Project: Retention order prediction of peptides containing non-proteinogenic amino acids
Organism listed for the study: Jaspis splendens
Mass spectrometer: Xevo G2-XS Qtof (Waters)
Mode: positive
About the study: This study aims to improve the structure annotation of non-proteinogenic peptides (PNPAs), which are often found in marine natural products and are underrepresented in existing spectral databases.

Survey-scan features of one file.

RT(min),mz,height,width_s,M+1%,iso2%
9.73,85.076,3.0e2,2,-,-
9.73,139.986,3.0e2,0,-,-
9.73,184.986,3.3e2,1,-,-
9.73,90.514,3.2e2,1,-,-
9.73,115.962,2.7e2,2,-,-
9.73,102.091,2.3e2,1,-,-
9.74,111.521,2.3e2,1,-,-
9.74,100.517,2.4e2,1,-,-
9.74,91.503,2.6e2,2,-,-
9.76,85.074,4.0e2,3,-,-
9.77,112.016,4.3e2,1,-,-
9.77,115.968,3.5e2,0,-,-
9.78,112.023,4.3e2,1,-,-
9.78,139.988,2.7e2,3,-,-
9.78,85.079,4.5e2,2,-,-
9.78,182.960,3.0e2,3,-,-
9.78,143.956,3.0e2,2,-,-
9.78,184.992,3.1e2,1,-,-
9.78,111.028,2.9e2,1,-,-
9.79,99.520,3.9e2,1,-,-
9.81,112.017,5.1e2,2,-,-
9.81,91.505,4.0e2,3,-,-
9.81,143.962,2.5e2,1,-,-
9.81,91.508,3.6e2,1,-,-
9.83,255.233,2.9e2,1,-,-
9.83,115.965,3.0e2,1,-,-
9.83,496.336,2.3e2,2,-,-
9.83,111.519,2.7e2,1,-,-
9.83,143.958,3.2e2,2,-,-
9.84,100.510,4.6e2,7,-,-
9.84,184.990,3.2e2,0,-,-
9.84,90.513,2.6e2,1,-,-
9.85,99.520,3.7e2,1,-,-
9.85,115.963,2.6e2,2,-,-
9.86,112.024,4.2e2,1,-,-
9.86,139.985,2.7e2,4,-,-
9.86,85.080,2.9e2,1,-,-
9.86,116.109,3.0e2,1,-,-
9.89,91.503,4.8e2,2,-,-
9.89,85.075,3.4e2,2,-,-
9.89,182.966,3.4e2,2,-,-
9.89,496.343,3.2e2,2,-,-
9.90,143.958,2.6e2,0,-,-
9.90,161.094,2.6e2,1,-,-
9.90,91.507,4.0e2,3,-,-
9.90,143.962,3.0e2,1,-,-
9.91,278.182,2.4e2,2,-,-
9.92,293.175,2.5e2,1,-,-
9.92,184.987,2.4e2,1,-,-
9.92,263.147,2.3e2,1,-,-
9.92,203.106,3.6e2,1,-,-
9.92,278.187,3.5e2,1,-,-
9.92,182.956,3.7e2,1,-,-
9.92,184.983,2.6e2,1,-,-
9.93,143.959,3.7e2,1,-,-
9.93,221.129,2.4e2,1,-,-
9.93,182.960,4.4e2,3,-,-
9.94,283.262,2.8e2,1,-,-
9.94,116.109,2.4e2,1,-,-
9.94,100.511,4.9e2,0,-,-
9.94,112.025,2.6e2,1,-,-
9.95,90.514,3.6e2,1,-,-
9.95,113.018,2.7e2,1,-,-
9.95,255.229,3.1e2,3,-,-
9.95,115.963,2.9e2,1,-,-
9.96,99.520,4.9e2,1,-,-
9.96,139.986,4.2e2,2,-,-
9.96,184.987,2.4e2,1,-,-
9.96,255.237,2.5e2,1,-,-
9.97,85.077,3.8e2,0,-,-
9.97,112.025,4.2e2,1,-,-
9.97,100.513,4.2e2,1,-,-
9.97,102.092,2.5e2,1,-,-
9.97,102.090,2.4e2,1,-,-
9.97,91.507,3.8e2,1,-,-
9.98,138.976,2.7e2,1,-,-
9.98,278.183,6.0e2,1,-,-
9.98,111.028,4.6e2,2,-,-
9.98,143.960,3.1e2,1,-,-
9.99,293.171,3.2e2,1,-,-
9.99,85.075,2.7e2,1,-,-
9.99,223.989,2.5e2,1,-,-
9.99,99.519,2.8e2,1,-,-
9.99,203.103,2.7e2,1,-,-
10.00,278.185,5.3e2,6,-,-
10.00,143.957,2.6e2,2,-,-
10.00,283.260,3.7e2,1,-,-
10.01,203.108,3.9e2,1,-,-
10.02,278.180,5.7e2,2,-,-
10.02,138.976,2.6e2,2,-,-
10.02,115.965,3.5e2,1,-,-
10.02,141.981,2.3e2,1,-,-
10.02,221.086,2.3e2,1,-,-
10.03,91.503,4.8e2,2,-,-
10.03,115.961,2.7e2,1,-,-
10.03,111.030,2.9e2,1,-,-
10.03,278.177,3.6e2,1,-,-
10.03,90.515,2.4e2,1,-,-
10.03,112.018,6.0e2,3,-,-
10.04,99.510,5.2e2,1,-,-
10.04,100.509,4.5e2,3,-,-
10.04,203.105,4.2e2,2,-,-
10.05,243.882,2.4e2,1,-,-
10.05,115.966,2.9e2,1,-,-
10.06,278.180,4.0e2,1,-,-
10.06,139.987,3.3e2,1,-,-
10.06,223.987,2.4e2,1,-,-
10.06,85.077,3.2e2,3,-,-
10.07,91.502,4.5e2,2,-,-
10.07,262.141,4.1e2,1,-,-
10.07,100.513,5.2e2,1,-,-
10.08,143.957,3.5e2,1,-,-
10.08,99.519,3.7e2,1,-,-
10.08,91.510,3.3e2,0,-,-
10.08,102.088,2.8e2,1,-,-
10.08,161.093,2.7e2,1,-,-
10.08,91.504,4.4e2,3,-,-
10.09,182.957,3.5e2,1,-,-
10.09,184.986,2.7e2,1,-,-
10.09,262.147,4.2e2,0,-,-
10.10,143.959,3.5e2,1,-,-
10.10,85.072,2.4e2,1,-,-
10.10,111.519,2.5e2,1,-,-
10.10,99.510,5.9e2,1,-,-
10.11,91.505,4.4e2,2,-,-
10.11,90.505,6.1e2,1,-,-
10.11,85.078,3.0e2,1,-,-
10.11,101.069,2.5e2,1,-,-
10.11,182.961,4.4e2,1,-,-
10.11,85.074,4.2e2,0,-,-
10.11,100.507,3.7e2,1,-,-
10.12,115.963,2.3e2,1,-,-
10.12,138.975,2.7e2,1,-,-
10.12,99.510,5.8e2,1,-,-
10.12,99.520,3.6e2,1,-,-
10.13,99.516,4.6e2,1,-,-
10.13,184.985,4.0e2,2,-,-
10.13,99.968,2.6e2,1,-,-
10.13,223.985,4.5e2,0,-,-
10.13,255.230,3.1e2,1,-,-
10.13,143.958,2.5e2,2,-,-
10.14,111.030,3.5e2,1,-,-
10.14,283.264,2.5e2,2,-,-
10.14,90.512,4.2e2,1,-,-
10.14,139.990,3.9e2,0,-,-
10.15,112.026,2.4e2,1,-,-
10.15,139.987,2.8e2,1,-,-
10.15,143.963,2.3e2,1,-,-
10.16,100.506,2.5e2,2,-,-
10.16,186.985,2.6e2,2,-,-
10.16,184.988,3.9e2,1,-,-
10.16,223.990,3.5e2,2,-,-
10.16,143.957,2.8e2,3,-,-
10.16,100.514,2.5e2,1,-,-
10.17,100.509,3.8e2,2,-,-
10.17,91.507,5.0e2,2,-,-
10.17,243.880,2.4e2,1,-,-
10.17,85.074,2.8e2,0,-,-
10.17,261.172,5.2e2,2,-,-
10.19,111.522,3.5e2,1,-,-
10.19,102.091,2.8e2,2,-,-
10.19,139.988,2.8e2,2,-,-
10.21,85.076,3.3e2,2,-,-
10.21,88.075,2.4e2,1,-,-
10.21,100.515,3.4e2,0,-,-
10.21,182.962,4.8e2,1,-,-
10.21,143.960,4.1e2,2,-,-
10.21,139.984,3.1e2,1,-,-
10.21,255.228,2.6e2,2,-,-
10.22,279.158,2.6e2,1,-,-
10.22,138.975,3.7e2,1,-,-
10.22,85.072,3.5e2,2,-,-
10.22,262.178,2.9e2,1,-,-
10.22,283.265,2.5e2,2,-,-
10.23,100.512,2.3e2,1,-,-
10.23,182.958,3.4e2,1,-,-
10.23,279.163,2.5e2,1,-,-
10.23,102.089,2.9e2,1,-,-
10.23,115.963,2.5e2,1,-,-
10.24,184.986,3.4e2,4,-,-
10.24,262.173,2.6e2,1,-,-
10.24,510.356,2.6e2,1,-,-
10.24,112.022,6.1e2,1,-,-
10.25,138.974,3.0e2,1,-,-
10.25,115.965,2.8e2,1,-,-
10.25,91.504,5.8e2,4,-,-
10.25,143.956,2.5e2,1,-,-
10.25,112.028,2.8e2,0,-,-
10.25,510.346,2.8e2,1,-,-
10.26,99.519,4.1e2,2,-,-
10.26,186.984,2.7e2,1,-,-
10.26,223.985,3.0e2,1,-,-
10.26,138.978,2.5e2,1,-,-
10.27,102.091,2.6e2,1,-,-
10.28,85.073,2.8e2,0,-,-
10.28,182.960,5.3e2,2,-,-
10.28,112.027,4.3e2,1,-,-
10.28,139.987,2.9e2,1,-,-
10.29,85.074,2.3e2,3,-,-
10.29,91.502,4.1e2,1,-,-
10.29,99.520,4.2e2,0,-,-
10.29,116.105,2.8e2,1,-,-
10.29,112.521,3.2e2,1,-,-
10.30,143.962,4.4e2,1,-,-
10.30,138.979,3.3e2,2,-,-
10.30,243.884,2.5e2,1,-,-
10.30,223.984,2.3e2,2,-,-
10.30,91.505,5.4e2,1,-,-
10.30,111.521,2.9e2,1,-,-
10.30,115.968,2.6e2,1,-,-
10.31,91.509,3.4e2,2,-,-
10.31,101.069,2.8e2,1,-,-
10.31,283.266,3.4e2,1,-,-
10.32,149.021,2.5e2,2,-,-
10.32,100.512,4.1e2,1,-,-
10.32,102.091,2.8e2,1,-,-
10.32,100.519,2.6e2,1,-,-
10.33,112.027,4.2e2,0,-,-
10.33,182.968,3.4e2,1,-,-
10.33,511.356,3.2e2,1,-,-
10.33,141.984,3.0e2,1,-,-
10.33,143.959,3.2e2,1,-,-
10.34,85.077,4.1e2,2,-,-
10.34,100.517,2.4e2,1,-,-
10.35,223.990,4.5e2,4,-,-
10.35,100.507,3.1e2,1,-,-
10.36,111.029,5.2e2,1,-,-
10.36,184.986,4.4e2,4,-,-
10.36,100.514,2.3e2,1,-,-
10.36,111.521,4.1e2,1,-,-
10.36,115.964,3.2e2,1,-,-
10.37,90.513,6.0e2,1,-,-
10.37,143.957,4.2e2,4,-,-
10.37,112.519,2.8e2,1,-,-
10.38,140.995,2.7e2,3,-,-
10.38,115.967,2.6e2,2,-,-
10.38,183.964,2.4e2,1,-,-
10.39,91.501,2.8e2,2,-,-
10.41,100.511,5.7e2,3,-,-
10.41,223.987,4.0e2,2,-,-
10.41,139.984,4.1e2,1,-,-
10.42,243.883,2.4e2,3,-,-
10.42,99.520,4.9e2,1,-,-
10.42,143.964,3.7e2,1,-,-
10.42,171.152,2.5e2,0,-,-
10.42,112.520,3.2e2,1,-,-
10.42,184.981,2.8e2,1,-,-
10.42,283.269,3.4e2,2,-,-
10.42,223.989,3.8e2,1,-,-
10.42,243.886,3.0e2,2,-,-
10.44,283.263,2.9e2,1,-,-
10.44,111.519,3.7e2,1,-,-
10.45,91.510,4.6e2,1,-,-
10.45,115.967,4.0e2,1,-,-
10.45,243.882,3.1e2,1,-,-
10.45,223.991,3.9e2,1,-,-
10.45,139.989,3.9e2,2,-,-
10.45,143.956,3.5e2,1,-,-
10.45,138.979,3.4e2,2,-,-
10.45,115.961,2.8e2,1,-,-
10.45,101.071,2.4e2,1,-,-
10.45,143.959,4.2e2,5,-,-
10.45,111.520,3.3e2,0,-,-
10.46,91.009,2.7e2,1,-,-
10.46,243.891,2.6e2,1,-,-
10.47,112.025,5.7e2,1,-,-
10.47,141.984,2.4e2,1,-,-
10.48,139.986,3.5e2,1,-,-
10.48,143.964,3.2e2,1,-,-
10.48,113.015,3.0e2,2,-,-
10.49,182.967,6.0e2,1,-,-
10.49,112.521,2.6e2,1,-,-
10.49,486.430,3.6e2,1,-,-
10.49,140.995,2.7e2,1,-,-
10.49,99.520,4.3e2,1,-,-
10.49,267.272,2.5e2,1,-,-
10.49,115.960,3.2e2,1,-,-
10.49,99.966,2.7e2,1,-,-
10.50,112.024,3.7e2,1,-,-
10.50,184.983,4.4e2,1,-,-
10.50,85.076,4.3e2,4,-,-
10.51,90.515,5.6e2,1,-,-
10.51,243.887,2.7e2,1,-,-
10.51,115.966,2.9e2,1,-,-
10.51,91.509,4.5e2,1,-,-
10.52,139.989,5.4e2,4,-,-
10.52,99.967,2.3e2,1,-,-
10.52,85.079,3.2e2,1,-,-
10.53,138.974,3.0e2,1,-,-
10.53,112.521,3.6e2,1,-,-
10.53,141.982,3.0e2,0,-,-
10.53,100.514,4.4e2,1,-,-
10.53,137.962,2.5e2,1,-,-
10.54,100.508,5.0e2,1,-,-
10.54,243.884,4.4e2,1,-,-
10.54,184.982,3.0e2,1,-,-
10.54,111.520,3.0e2,5,-,-
10.55,115.964,2.5e2,1,-,-
10.55,223.988,5.1e2,1,-,-
10.56,139.995,3.7e2,1,-,-
10.56,85.081,3.3e2,1,-,-
10.56,143.957,4.1e2,3,-,-
10.57,138.976,3.7e2,0,-,-
10.57,115.967,2.3e2,1,-,-
10.57,283.266,4.2e2,1,-,-
10.57,91.509,4.7e2,1,-,-
10.57,141.982,2.8e2,1,-,-
10.57,186.980,2.3e2,1,-,-
10.58,91.502,5.8e2,3,-,-
10.58,100.516,2.7e2,1,-,-
10.58,90.515,3.5e2,1,-,-
10.59,255.231,3.1e2,1,-,-
10.59,100.515,2.6e2,1,-,-
10.59,139.996,2.3e2,1,-,-
10.59,243.884,4.0e2,2,-,-
10.59,256.918,2.4e2,1,-,-
10.60,245.880,3.0e2,0,-,-
10.60,112.027,5.5e2,1,-,-
10.60,284.908,2.4e2,1,-,-
10.61,102.091,3.4e2,1,-,-
10.61,141.980,2.4e2,1,-,-
10.61,100.013,2.3e2,1,-,-
10.61,92.006,2.4e2,1,-,-
10.62,243.885,5.7e2,2,-,-
10.62,85.077,4.6e2,1,-,-
10.62,141.984,3.2e2,1,-,-
10.63,223.990,4.8e2,1,-,-
10.63,184.995,4.5e2,0,-,-
10.63,113.015,2.3e2,1,-,-
10.63,90.515,4.6e2,1,-,-
10.63,145.954,3.9e2,1,-,-
10.64,85.075,4.0e2,1,-,-
10.64,112.519,3.1e2,1,-,-
10.64,141.984,3.6e2,1,-,-
10.64,138.970,2.9e2,1,-,-
10.65,143.964,3.8e2,2,-,-
10.65,91.512,3.5e2,2,-,-
10.65,140.994,3.5e2,2,-,-
10.65,102.090,2.7e2,1,-,-
10.65,115.962,3.1e2,3,-,-
10.65,267.271,2.9e2,1,-,-
10.65,99.966,2.5e2,3,-,-
10.65,138.979,4.0e2,1,-,-
10.65,98.959,2.4e2,1,-,-
10.66,99.970,2.8e2,3,-,-
10.66,186.977,2.3e2,1,-,-
10.66,113.017,2.5e2,1,-,-
10.66,145.956,2.7e2,2,-,-
10.67,139.995,3.6e2,2,-,-
10.67,91.509,6.1e2,1,-,-
10.67,142.990,2.4e2,1,-,-
10.67,137.962,2.4e2,1,-,-
10.67,111.520,5.4e2,4,-,-
10.67,186.979,2.9e2,2,-,-
10.67,92.004,2.5e2,0,-,-
10.68,243.884,5.1e2,2,-,-
10.68,85.076,5.0e2,3,-,-
10.68,133.928,2.7e2,2,-,-
10.68,133.933,2.6e2,1,-,-
10.68,115.964,3.2e2,1,-,-
10.68,113.022,2.7e2,1,-,-
10.69,100.507,6.0e2,1,-,-
10.69,115.961,4.2e2,1,-,-
10.69,138.970,2.7e2,0,-,-
10.69,224.990,2.3e2,1,-,-
10.69,111.523,4.2e2,1,-,-
10.69,113.017,2.6e2,3,-,-
10.69,243.880,4.1e2,1,-,-
10.69,88.075,2.3e2,1,-,-
10.70,138.980,3.0e2,1,-,-
10.70,91.513,2.5e2,1,-,-
10.70,102.094,3.1e2,1,-,-
10.71,111.527,2.6e2,1,-,-
10.71,140.997,2.8e2,1,-,-
10.71,111.519,2.6e2,1,-,-
10.72,112.026,2.5e2,1,-,-
10.72,138.979,2.7e2,1,-,-
10.73,91.505,3.3e2,3,-,-
10.73,60.044,2.4e2,0,-,-
10.73,283.269,4.3e2,1,-,-
10.73,283.264,4.8e2,2,-,-
10.74,101.070,2.6e2,1,-,-
10.74,182.963,5.9e2,1,-,-
10.74,255.238,3.2e2,1,-,-
10.75,283.268,6.0e2,1,-,-
10.75,403.232,3.1e2,1,-,-
10.76,112.016,3.2e2,2,-,-
10.76,403.222,2.9e2,1,-,-
10.77,100.509,2.8e2,1,-,-
10.77,255.230,3.0e2,1,-,-
10.77,111.117,2.4e2,1,-,-
10.77,99.512,4.5e2,1,-,-
10.77,182.959,2.9e2,1,-,-
10.77,281.243,2.6e2,2,-,-
10.78,243.889,2.5e2,1,-,-
10.78,403.236,6.1e2,1,-,-
10.78,182.964,4.5e2,1,-,-
10.79,85.075,3.9e2,1,-,-
10.79,60.045,3.2e2,1,-,-
10.80,255.234,3.8e2,1,-,-
